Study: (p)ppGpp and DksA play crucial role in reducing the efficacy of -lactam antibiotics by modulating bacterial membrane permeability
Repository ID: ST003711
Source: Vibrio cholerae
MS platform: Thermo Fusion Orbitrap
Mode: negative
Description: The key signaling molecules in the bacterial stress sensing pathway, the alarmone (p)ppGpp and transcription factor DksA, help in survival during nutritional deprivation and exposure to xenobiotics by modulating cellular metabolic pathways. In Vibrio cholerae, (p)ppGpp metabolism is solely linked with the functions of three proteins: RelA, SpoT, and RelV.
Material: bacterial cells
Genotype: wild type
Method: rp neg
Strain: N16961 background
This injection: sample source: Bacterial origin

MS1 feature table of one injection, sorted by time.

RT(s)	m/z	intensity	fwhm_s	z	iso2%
600	472.9843	3.2e4	30	-	-
600	785.5161	1.6e4	21	-	-
600	689.4959	1.5e4	29	-	-
600	640.9869	1.3e4	25	-	-
600	534.9820	1.3e4	16	-	-
600	578.9886	1.3e4	23	-	-
600	765.0351	1.2e4	20	-	-
600	737.0032	1.2e4	23	-	-
600	671.0138	1.1e4	23	-	-
602	569.0037	2.9e4	43	-	-
602	277.1447	2.4e4	7	-	-
602	522.9819	1.7e4	25	-	-
602	607.0008	1.6e4	41	-	-
602	663.0081	1.5e4	20	-	-
602	651.0073	1.2e4	23	-	-
604	657.0176	1.9e4	43	-	-
604	675.0078	1.5e4	30	-	-
604	699.0075	1.4e4	39	-	-
604	908.4425	1.3e4	16	-	-
604	624.9922	1.2e4	16	-	-
604	685.0106	1.0e4	16	-	-
604	783.0260	1.0e4	20	-	-
606	784.5038	3.4e4	27	-	-
606	632.4302	3.0e4	21	1	-
606	787.4748	2.7e4	41	-	-
606	840.4543	2.2e4	36	-	-
606	601.0102	2.0e4	45	-	-
606	774.5376	2.0e4	25	-	-
606	428.9780	1.9e4	9	-	-
606	598.9961	1.8e4	64	-	-
606	912.4545	1.4e4	14	-	-
606	800.4894	1.4e4	16	-	-
606	170.8708	1.1e4	20	-	-
606	218.9886	9.1e3	14	-	-
606	338.9885	8.8e3	14	-	-
608	509.2887	1.8e4	16	-	-
608	619.0007	1.6e4	25	-	-
608	665.0228	1.1e4	14	-	-
608	695.0144	1.1e4	9	-	-
608	307.1376	1.1e4	12	-	-
609	332.9980	1.1e4	111	-	-
611	813.4905	3.3e4	37	1	-
611	844.4668	2.0e4	23	-	-
611	919.4743	1.9e4	29	-	-
611	828.4882	1.6e4	20	-	-
611	417.2287	1.1e4	11	-	-
611	722.5078	1.1e4	18	-	-
613	408.9717	1.9e4	11	-	-
613	293.1757	1.7e4	7	-	-
613	450.2628	1.5e4	9	-	-
613	262.9924	1.1e4	117	-	-
613	91.0137	1.1e4	12	-	-
613	683.0128	9.3e3	11	-	-
616	265.0917	1.8e4	5	-	-
618	469.1103	2.3e4	9	-	-
618	395.1059	2.1e4	9	-	-
620	307.1586	3.3e4	7	-	-
622	70.1168	1.4e4	7	-	-
622	585.2904	1.2e4	9	-	-
622	269.2123	1.1e4	7	-	-
622	159.0662	5.5e3	9	-	-
624	492.2344	1.9e4	11	-	-
624	297.2121	1.2e4	7	-	-
624	297.0994	1.0e4	7	-	-
624	317.0029	6.0e3	9	-	-
624	91.0129	5.8e3	9	-	-
625	382.1307	3.4e4	11	-	-
625	355.1116	2.5e4	12	-	-
625	501.1153	1.6e4	11	-	-
625	183.0116	1.4e4	9	-	-
625	617.2953	1.3e4	7	-	-
625	357.1088	9.1e3	7	-	-
625	272.9806	8.2e3	30	-	-
627	427.1110	1.5e4	9	-	-
627	297.2171	1.4e4	9	-	-
627	321.1531	1.2e4	27	-	-
627	411.1335	8.0e3	7	-	-
627	329.0036	7.4e3	20	-	-
627	137.0243	7.4e3	34	-	-
627	150.9987	5.8e3	14	-	-
627	180.8996	5.7e3	39	-	-
627	118.9924	5.5e3	14	-	-
627	144.0664	5.3e3	11	-	-
627	287.0125	5.0e3	18	-	-
629	371.2440	9.0e3	11	-	-
629	919.4741	7.2e3	11	-	-
629	551.0325	7.1e3	18	-	-
629	371.0146	6.6e3	34	-	-
629	800.4895	6.5e3	11	-	-
629	718.4750	5.8e3	16	-	-
629	682.9944	5.7e3	16	-	-
629	633.0358	5.7e3	20	-	-
629	411.0074	5.3e3	11	-	-
629	394.9946	5.1e3	18	-	-
631	619.4347	3.3e4	25	-	-
631	702.4719	3.0e4	12	1	-
631	676.4928	1.5e4	39	-	-
631	733.5032	9.7e3	43	-	-
631	279.0070	9.4e3	36	-	-
631	418.9960	7.7e3	12	-	-
631	420.9918	7.6e3	25	-	-
631	529.0106	7.2e3	14	-	-
631	420.2507	6.1e3	18	-	-
631	439.0013	5.6e3	11	-	-
631	148.9187	5.5e3	25	-	-
631	481.0119	5.3e3	20	-	-
631	547.0206	5.1e3	14	-	-
632	508.2214	3.0e4	5	-	-
632	313.2385	2.6e4	7	-	-
632	654.2254	2.1e4	5	-	-
632	535.2404	1.9e4	9	-	-
632	580.2207	1.4e4	11	-	-
632	511.6288	1.3e4	7	-	-
632	94.9948	1.3e4	127	-	-
632	91.0136	9.7e3	42	-	-
632	513.0176	6.9e3	12	-	-
632	224.9992	6.7e3	39	-	-
632	645.0183	6.5e3	12	-	-
632	121.9438	6.4e3	16	-	-
632	267.0063	6.4e3	51	-	-
632	535.0012	6.4e3	30	-	-
632	348.9930	6.0e3	16	-	-
632	399.0263	5.8e3	18	-	-
632	447.0077	5.6e3	25	-	-
632	701.0039	5.5e3	11	-	-
632	339.0077	4.9e3	20	-	-
634	223.0200	1.5e4	90	-	-
634	295.2281	1.0e4	11	-	-
634	218.9887	8.6e3	23	-	-
634	238.9950	8.2e3	51	-	-
634	319.0387	7.6e3	83	-	-
634	468.9922	6.3e3	20	-	-
634	392.9972	5.6e3	35	-	-
634	171.0662	5.5e3	14	-	-
634	389.0052	5.5e3	16	-	-
634	312.9913	4.9e3	18	-	-
636	394.1518	3.5e4	7	-	-
636	104.9537	1.9e4	42	-	-
636	717.4719	1.5e4	21	-	-
636	581.0229	7.8e3	27	-	-
636	337.2057	6.4e3	12	-	-
636	497.0046	6.4e3	20	-	-
636	257.0056	5.4e3	11	-	-
636	344.9970	5.4e3	14	-	-
636	361.0101	5.1e3	27	-	-
638	598.5167	8.6e3	23	-	-
638	137.0355	7.1e3	55	-	-
638	449.0045	6.1e3	21	-	-
641	311.1057	2.0e4	9	-	-
641	784.4206	1.3e4	11	-	-
641	547.0017	6.4e3	11	-	-
641	335.1691	5.9e3	16	-	-
641	172.8678	5.6e3	37	-	-
643	509.1142	1.2e4	11	-	-
643	172.8304	5.6e3	11	-	-
643	134.8945	5.5e3	9	-	-
645	645.3269	3.4e4	11	-	-
645	515.1309	3.3e4	14	1	-
645	309.7125	2.2e4	16	-	-
645	312.6357	2.1e4	11	-	-
645	183.0116	2.0e4	12	-	-
645	407.2207	1.3e4	14	-	-
645	170.8332	1.2e4	30	-	-
645	77.9175	1.1e4	9	-	-
645	713.3142	9.8e3	9	-	-
645	343.1561	7.8e3	9	-	-
645	457.0990	6.6e3	7	-	-
645	431.5580	6.6e3	11	-	-
645	423.1826	6.3e3	9	-	-
645	505.1024	6.0e3	9	-	-
647	441.1267	2.7e4	14	1	-
647	311.2393	2.2e4	14	-	-
647	311.2258	1.9e4	9	-	-
647	438.2629	1.9e4	9	-	-
647	623.3448	1.9e4	9	-	-
647	425.1492	1.7e4	14	-	-
647	309.7177	1.6e4	9	-	-
647	312.6313	1.6e4	14	-	-
647	437.1148	1.4e4	16	-	-
647	311.1114	1.4e4	12	-	-
647	493.1366	1.1e4	7	-	-
647	395.1302	8.5e3	11	-	-
647	619.5058	8.1e3	12	-	-
647	205.0094	4.5e3	11	-	-
648	311.2219	1.9e4	16	-	-
648	321.2103	9.8e3	23	-	-
648	583.1184	7.6e3	12	-	-
648	464.1337	7.3e3	9	-	-
648	168.8361	6.5e3	30	-	-
650	299.2595	3.1e4	9	-	-
650	483.2730	2.8e4	20	1	-
650	127.0011	9.3e3	104	-	-
650	138.0195	7.5e3	16	-	-
650	327.1637	7.1e3	11	-	-
650	152.9968	5.5e3	21	-	-
650	228.9636	5.3e3	11	-	-
652	183.0662	3.4e4	102	-	-
652	465.2140	3.1e4	7	-	-
652	218.9886	1.1e4	16	-	-
652	801.5014	8.3e3	14	-	-
